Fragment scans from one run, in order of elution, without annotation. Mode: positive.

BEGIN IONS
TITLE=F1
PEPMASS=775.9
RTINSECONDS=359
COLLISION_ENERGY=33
491.4 38
497.4 656
498.5 126
519.5 999
520.6 242
END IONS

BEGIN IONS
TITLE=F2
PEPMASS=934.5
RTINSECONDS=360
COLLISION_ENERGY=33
287.2 432
313.5 999
337.5 695
575.7 684
592.1 95
593.0 141
593.7 287
595.5 172
596.5 187
616.6 80
617.8 90
633.9 159
650.7 88
653.7 214
654.4 243
655.4 348
656.6 461
657.6 102
864.7 170
900.9 104
915.2 141
916.0 131
END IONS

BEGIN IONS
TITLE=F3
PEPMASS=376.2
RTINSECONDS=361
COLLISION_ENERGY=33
359.2 999
END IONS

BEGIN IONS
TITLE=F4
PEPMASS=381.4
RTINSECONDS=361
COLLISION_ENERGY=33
217.5 321
281.5 271
325.3 402
337.1 287
348.1 192
363.2 999
END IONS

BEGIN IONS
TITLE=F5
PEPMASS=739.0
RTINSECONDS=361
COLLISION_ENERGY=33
399.5 430
404.7 164
437.7 370
459.5 497
461.6 213
471.4 187
481.4 622
483.4 999
497.6 356
509.6 297
572.9 218
603.1 159
642.1 167
649.7 233
665.0 349
695.0 195
701.7 189
707.0 218
707.9 735
719.6 294
720.9 504
721.5 480
END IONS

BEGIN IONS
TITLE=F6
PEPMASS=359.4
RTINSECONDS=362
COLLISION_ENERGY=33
341.5 999
END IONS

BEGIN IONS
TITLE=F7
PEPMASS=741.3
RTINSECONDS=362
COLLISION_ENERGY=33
381.3 999
382.3 47
END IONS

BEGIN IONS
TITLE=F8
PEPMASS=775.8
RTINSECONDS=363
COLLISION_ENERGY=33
497.4 402
498.6 65
519.5 999
520.5 198
END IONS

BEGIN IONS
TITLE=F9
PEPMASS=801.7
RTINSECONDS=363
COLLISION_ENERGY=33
521.5 999
522.5 201
END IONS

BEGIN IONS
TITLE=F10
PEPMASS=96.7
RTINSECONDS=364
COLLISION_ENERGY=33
55.0 8
96.8 999
END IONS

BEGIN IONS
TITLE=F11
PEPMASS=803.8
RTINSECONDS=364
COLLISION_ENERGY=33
519.5 136
520.5 122
521.5 999
522.6 962
523.5 243
524.6 85
END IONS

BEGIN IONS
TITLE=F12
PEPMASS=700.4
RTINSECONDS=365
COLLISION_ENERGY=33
357.2 55
429.4 78
551.8 38
681.6 30
683.4 999
END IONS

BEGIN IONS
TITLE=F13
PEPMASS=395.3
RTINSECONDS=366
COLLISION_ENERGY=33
153.0 999
264.9 305
END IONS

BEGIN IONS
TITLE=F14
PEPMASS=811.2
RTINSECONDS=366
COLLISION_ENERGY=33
416.8 106
417.5 999
END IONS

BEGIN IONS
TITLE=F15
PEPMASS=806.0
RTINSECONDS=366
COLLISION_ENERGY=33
479.7 56
493.1 94
497.7 90
506.7 69
519.6 183
520.6 883
521.4 725
522.5 999
523.6 885
524.6 345
525.6 671
526.7 521
549.5 353
550.6 105
582.8 59
591.6 63
607.3 81
627.0 133
643.9 57
651.7 71
750.9 176
773.1 53
END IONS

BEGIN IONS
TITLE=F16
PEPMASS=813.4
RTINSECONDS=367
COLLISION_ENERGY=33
417.4 999
418.5 253
END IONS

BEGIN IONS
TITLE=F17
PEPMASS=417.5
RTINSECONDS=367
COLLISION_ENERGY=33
175.9 65
189.1 31
192.1 60
305.2 999
306.2 148
361.1 32
403.7 31
END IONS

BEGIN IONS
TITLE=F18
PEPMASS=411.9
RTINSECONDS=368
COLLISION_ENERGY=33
155.1 117
159.1 125
163.2 150
217.2 137
251.4 112
301.2 241
319.5 125
354.4 275
355.6 124
371.2 124
379.2 155
380.3 166
382.5 119
383.4 106
384.3 153
393.3 488
394.3 185
395.3 293
396.4 411
397.3 999
398.4 386
409.4 127
END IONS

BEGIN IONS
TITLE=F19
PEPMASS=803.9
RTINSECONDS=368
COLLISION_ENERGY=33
519.6 716
520.5 999
521.6 206
522.7 42
523.7 565
524.6 743
525.6 162
END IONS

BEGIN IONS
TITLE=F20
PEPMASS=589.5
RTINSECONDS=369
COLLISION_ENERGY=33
421.4 44
477.4 133
478.4 37
485.4 31
513.5 46
529.4 999
530.4 484
531.4 56
533.5 132
534.5 48
END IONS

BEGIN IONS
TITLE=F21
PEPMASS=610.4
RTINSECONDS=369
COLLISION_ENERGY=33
221.2 37
261.2 38
267.1 136
281.0 77
284.9 74
313.4 569
314.4 105
335.4 121
336.4 115
337.5 276
355.1 999
356.1 143
371.1 42
573.6 52
574.6 215
575.7 318
591.7 120
592.6 367
593.6 147
END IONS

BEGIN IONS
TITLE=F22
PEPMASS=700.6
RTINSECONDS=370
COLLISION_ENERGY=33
429.4 62
683.4 999
END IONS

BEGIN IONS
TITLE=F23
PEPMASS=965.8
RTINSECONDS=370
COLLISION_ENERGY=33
519.4 65
681.5 999
682.5 260
687.5 409
688.7 110
803.7 82
804.8 38
END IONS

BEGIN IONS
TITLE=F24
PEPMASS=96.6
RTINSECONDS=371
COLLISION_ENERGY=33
95.9 999
97.0 330
END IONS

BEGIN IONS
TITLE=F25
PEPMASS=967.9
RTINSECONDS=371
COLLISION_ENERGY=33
405.3 35
519.5 55
521.6 58
525.6 46
681.7 999
682.6 422
683.7 812
684.7 205
687.6 673
688.7 237
689.7 30
803.8 86
804.8 42
805.8 76
806.9 31
END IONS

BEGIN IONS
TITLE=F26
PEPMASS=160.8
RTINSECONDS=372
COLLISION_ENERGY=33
127.8 87
128.9 999
142.2 48
143.1 98
144.1 63
161.0 38
END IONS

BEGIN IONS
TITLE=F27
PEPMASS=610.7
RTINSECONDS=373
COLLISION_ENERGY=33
263.4 51
313.4 999
331.1 36
335.5 33
336.7 59
337.4 607
355.1 51
574.7 104
575.6 681
592.0 44
592.7 127
593.6 189
END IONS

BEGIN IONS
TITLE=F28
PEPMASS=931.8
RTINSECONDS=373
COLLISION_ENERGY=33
491.3 52
653.5 999
654.6 275
681.5 440
682.6 132
769.8 57
END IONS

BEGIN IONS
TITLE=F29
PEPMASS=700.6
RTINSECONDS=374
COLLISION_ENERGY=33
357.4 36
429.4 81
683.5 999
END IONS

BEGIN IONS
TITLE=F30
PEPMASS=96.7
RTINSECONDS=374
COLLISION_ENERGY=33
95.9 999
97.0 385
END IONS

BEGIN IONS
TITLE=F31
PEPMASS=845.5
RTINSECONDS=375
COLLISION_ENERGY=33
565.4 54
662.7 66
690.7 51
691.7 119
702.1 57
702.7 283
731.7 105
741.9 350
742.7 661
743.7 454
747.8 107
771.7 35
787.8 999
799.7 805
827.9 40
END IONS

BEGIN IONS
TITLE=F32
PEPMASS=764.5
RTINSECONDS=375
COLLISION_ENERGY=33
233.3 86
307.4 171
325.4 198
353.2 50
369.4 59
387.4 122
405.4 186
423.2 389
493.5 103
577.7 54
583.5 58
584.6 50
593.7 201
693.7 77
711.7 110
727.4 49
729.0 100
729.6 999
731.0 54
745.1 76
746.1 116
747.2 70
END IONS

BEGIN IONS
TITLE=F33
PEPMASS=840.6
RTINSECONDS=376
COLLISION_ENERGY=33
335.4 324
489.4 659
499.6 158
517.6 423
518.5 352
529.6 999
539.5 166
551.7 173
557.6 522
565.6 182
569.5 517
579.5 216
585.5 203
613.6 700
614.7 337
633.6 199
662.6 177
673.6 389
697.2 216
713.7 161
771.6 490
821.6 165
END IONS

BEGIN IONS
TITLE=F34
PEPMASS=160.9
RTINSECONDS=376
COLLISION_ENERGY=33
128.8 999
143.1 58
144.1 35
END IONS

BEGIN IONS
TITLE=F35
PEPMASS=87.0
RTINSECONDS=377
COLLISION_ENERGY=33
69.0 1
86.9 999
END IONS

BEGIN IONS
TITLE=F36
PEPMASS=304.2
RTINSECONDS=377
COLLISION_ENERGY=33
199.1 166
285.4 33
286.2 99
286.9 999
END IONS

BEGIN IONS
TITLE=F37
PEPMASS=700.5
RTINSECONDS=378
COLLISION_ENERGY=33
357.4 99
429.3 161
430.3 35
680.6 34
681.5 94
683.4 999
END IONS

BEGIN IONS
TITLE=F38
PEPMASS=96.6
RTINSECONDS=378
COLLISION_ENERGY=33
95.8 999
97.0 421
END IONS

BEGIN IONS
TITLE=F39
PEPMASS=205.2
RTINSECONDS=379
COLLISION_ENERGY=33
148.9 70
169.0 88
170.0 293
173.0 40
186.0 565
187.1 999
187.9 59
END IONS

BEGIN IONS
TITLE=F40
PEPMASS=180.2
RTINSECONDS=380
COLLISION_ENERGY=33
132.1 114
133.1 541
134.1 626
135.0 134
146.9 40
147.8 130
151.0 33
161.1 57
162.1 116
163.0 999
166.1 38
END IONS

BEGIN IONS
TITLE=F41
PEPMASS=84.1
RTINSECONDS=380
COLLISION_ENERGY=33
83.9 999
END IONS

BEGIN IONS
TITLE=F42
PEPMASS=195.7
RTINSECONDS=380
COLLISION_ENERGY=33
163.2 163
163.9 999
176.9 31
181.9 51
END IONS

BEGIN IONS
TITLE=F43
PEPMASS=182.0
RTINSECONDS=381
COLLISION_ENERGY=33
133.0 202
133.9 424
135.0 170
149.1 139
150.0 999
163.0 90
164.1 52
167.7 249
END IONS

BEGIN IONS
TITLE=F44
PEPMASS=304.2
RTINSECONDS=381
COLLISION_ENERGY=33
199.0 153
286.8 999
END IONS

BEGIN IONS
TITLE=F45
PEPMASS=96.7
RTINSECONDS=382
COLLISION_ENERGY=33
95.9 791
96.9 999
END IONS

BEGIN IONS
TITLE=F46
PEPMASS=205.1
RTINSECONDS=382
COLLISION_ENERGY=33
149.0 85
169.0 99
170.0 254
186.0 596
187.1 999
187.9 53
END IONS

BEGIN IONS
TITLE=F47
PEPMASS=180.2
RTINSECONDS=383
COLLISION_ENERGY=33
131.9 130
133.0 610
134.0 612
134.9 155
147.0 37
147.9 157
151.0 53
161.0 68
162.2 188
163.0 999
165.8 36
END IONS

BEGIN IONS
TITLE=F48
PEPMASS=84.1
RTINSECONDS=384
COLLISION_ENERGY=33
83.8 999
END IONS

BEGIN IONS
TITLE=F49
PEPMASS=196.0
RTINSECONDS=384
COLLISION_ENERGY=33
163.9 999
181.7 48
END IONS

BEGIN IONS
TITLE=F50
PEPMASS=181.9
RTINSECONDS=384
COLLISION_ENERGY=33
133.0 478
134.0 999
135.0 425
136.1 61
149.1 202
149.9 772
161.9 33
163.0 133
164.0 97
164.9 30
167.7 237
END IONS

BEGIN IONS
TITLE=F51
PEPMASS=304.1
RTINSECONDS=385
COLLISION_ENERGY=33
199.0 163
285.7 42
286.8 999
END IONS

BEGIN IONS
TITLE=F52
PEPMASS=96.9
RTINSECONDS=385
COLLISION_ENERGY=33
54.9 6
97.0 999
END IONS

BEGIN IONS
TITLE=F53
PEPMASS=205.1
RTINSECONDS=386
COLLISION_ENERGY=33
149.2 66
158.9 38
168.9 89
170.1 263
186.1 642
187.1 999
188.1 52
END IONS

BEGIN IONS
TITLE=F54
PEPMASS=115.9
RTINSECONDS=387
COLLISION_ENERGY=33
83.8 999
96.9 91
116.0 779
END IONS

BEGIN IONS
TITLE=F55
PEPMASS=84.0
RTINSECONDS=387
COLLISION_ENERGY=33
68.0 1
83.9 999
END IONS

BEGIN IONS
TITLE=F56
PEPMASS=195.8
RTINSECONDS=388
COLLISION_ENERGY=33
163.8 999
181.7 52
END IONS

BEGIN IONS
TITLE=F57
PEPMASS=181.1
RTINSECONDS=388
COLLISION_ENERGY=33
132.0 50
133.0 754
133.9 999
135.0 315
149.1 107
162.2 87
163.0 443
164.1 46
END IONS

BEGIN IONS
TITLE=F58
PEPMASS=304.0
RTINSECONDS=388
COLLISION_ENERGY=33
199.1 196
286.9 999
END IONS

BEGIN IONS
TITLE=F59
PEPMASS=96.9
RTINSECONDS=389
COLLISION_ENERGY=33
68.9 8
96.8 999
END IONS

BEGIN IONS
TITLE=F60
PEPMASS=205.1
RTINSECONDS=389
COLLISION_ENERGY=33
149.0 88
159.1 31
169.0 121
170.0 251
185.9 648
187.1 999
188.1 56
END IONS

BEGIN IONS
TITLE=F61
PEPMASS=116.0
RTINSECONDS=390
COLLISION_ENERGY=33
83.9 999
96.8 74
116.0 762
END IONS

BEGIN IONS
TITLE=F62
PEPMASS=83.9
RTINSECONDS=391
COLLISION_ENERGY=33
55.9 1
83.8 999
END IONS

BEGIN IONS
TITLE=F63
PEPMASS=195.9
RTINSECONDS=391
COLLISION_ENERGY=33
163.9 999
181.6 55
END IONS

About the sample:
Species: Nicotiana tabacum
Strain: White Burley
Material: leaf
Method: LC-MS positive ion mode, Thermo LTQ
Data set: M-CMV infected Nicotiana tabacum
Accession: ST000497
